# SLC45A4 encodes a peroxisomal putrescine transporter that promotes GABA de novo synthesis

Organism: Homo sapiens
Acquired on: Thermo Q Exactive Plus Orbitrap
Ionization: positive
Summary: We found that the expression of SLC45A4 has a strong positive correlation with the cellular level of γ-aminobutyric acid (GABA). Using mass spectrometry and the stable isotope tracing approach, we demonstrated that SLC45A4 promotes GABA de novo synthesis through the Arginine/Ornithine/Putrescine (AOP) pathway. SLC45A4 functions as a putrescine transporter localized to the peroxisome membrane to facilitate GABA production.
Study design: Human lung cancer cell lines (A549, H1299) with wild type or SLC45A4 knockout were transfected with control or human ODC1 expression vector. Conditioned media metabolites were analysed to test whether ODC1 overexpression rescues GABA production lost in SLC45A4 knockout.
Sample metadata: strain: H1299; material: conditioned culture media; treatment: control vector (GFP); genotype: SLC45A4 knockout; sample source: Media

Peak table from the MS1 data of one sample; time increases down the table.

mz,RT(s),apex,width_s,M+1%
327.142,312,5.7e4,10,-
322.186,312,5.0e4,31,-
215.126,313,2.8e5,61,-
138.030,313,5.6e4,79,-
371.252,313,5.1e4,4,-
437.793,313,5.0e4,6,-
101.071,314,1.6e5,55,-
636.417,314,8.8e4,9,-
415.278,314,1.3e5,6,41
459.304,314,1.1e5,8,48
226.034,314,1.0e5,13,-
592.391,314,1.0e5,8,-
504.338,314,9.7e4,9,-
169.170,314,9.3e4,7,-
481.317,314,8.7e4,6,54
393.265,314,8.7e4,7,54
680.443,314,7.9e4,9,-
503.331,314,7.1e4,8,-
223.154,314,6.5e4,39,-
724.470,314,5.7e4,6,-
525.344,314,5.4e4,5,-
326.217,314,5.3e4,21,-
355.233,314,5.2e4,7,-
437.291,314,1.2e5,8,-
209.139,314,4.7e4,59,-
372.260,314,4.5e4,5,-
263.160,315,2.3e5,14,-
460.312,315,1.1e5,9,-
416.286,315,8.0e4,9,-
328.212,315,7.7e4,6,-
395.239,315,7.2e4,8,-
174.149,315,5.4e4,16,-
267.180,315,5.4e4,32,-
211.181,315,4.6e4,5,-
130.159,315,2.7e5,7,-
193.002,315,2.6e5,31,-
307.187,315,1.7e5,10,-
548.365,315,1.0e5,9,-
134.118,315,7.2e4,14,-
169.002,315,5.4e4,35,-
297.218,315,1.2e5,7,-
351.213,315,1.1e5,9,-
194.998,315,1.1e5,30,-
138.055,315,8.8e4,21,-
608.386,315,6.1e4,7,-
289.162,315,5.1e4,16,-
234.170,315,5.1e4,30,-
652.412,315,5.0e4,4,-
226.165,315,4.8e4,40,-
564.360,316,9.6e4,6,-
186.953,316,5.4e4,27,-
560.329,316,4.7e4,5,-
520.334,316,1.4e5,11,-
185.165,316,9.2e4,14,-
227.187,316,5.4e4,7,-
216.980,316,5.0e4,5,-
207.018,316,1.3e5,31,-
214.984,316,8.3e4,11,-
209.013,316,6.1e4,29,-
344.207,316,6.1e4,9,-
253.045,317,7.3e4,52,-
476.307,317,1.6e5,14,-
606.872,317,9.5e4,12,-
200.968,317,7.2e4,14,-
282.120,317,6.4e4,8,-
738.448,317,4.8e4,8,-
432.281,318,2.3e5,15,23
208.935,318,8.5e4,15,-
518.318,318,1.3e5,13,-
694.423,318,1.1e5,9,61
672.409,318,1.1e5,10,73
496.304,318,1.0e5,12,-
107.967,318,9.9e4,64,-
716.435,318,6.7e4,12,79
253.175,318,6.2e4,30,-
562.344,318,1.9e5,13,18
628.383,318,1.8e5,10,61
584.357,318,1.8e5,13,56
178.986,318,1.0e5,31,-
345.232,318,7.8e4,18,-
451.289,318,5.1e4,3,-
606.370,319,1.8e5,13,33
261.131,319,1.3e5,26,-
163.100,319,8.0e4,12,-
240.181,319,7.5e4,52,-
496.806,319,5.4e4,12,-
650.396,319,1.6e5,12,64
540.833,319,8.9e4,12,-
518.820,321,6.4e4,15,-
305.158,321,5.7e4,35,-
562.846,321,9.4e4,12,-
540.331,322,1.5e5,13,-
128.954,322,9.9e4,24,-
322.213,322,7.6e4,16,-
174.113,322,7.2e4,17,-
452.278,322,5.5e4,14,-
591.938,322,1.5e5,3,29
610.933,322,7.6e4,3,-
232.047,322,7.4e4,53,-
430.265,322,5.7e4,32,-
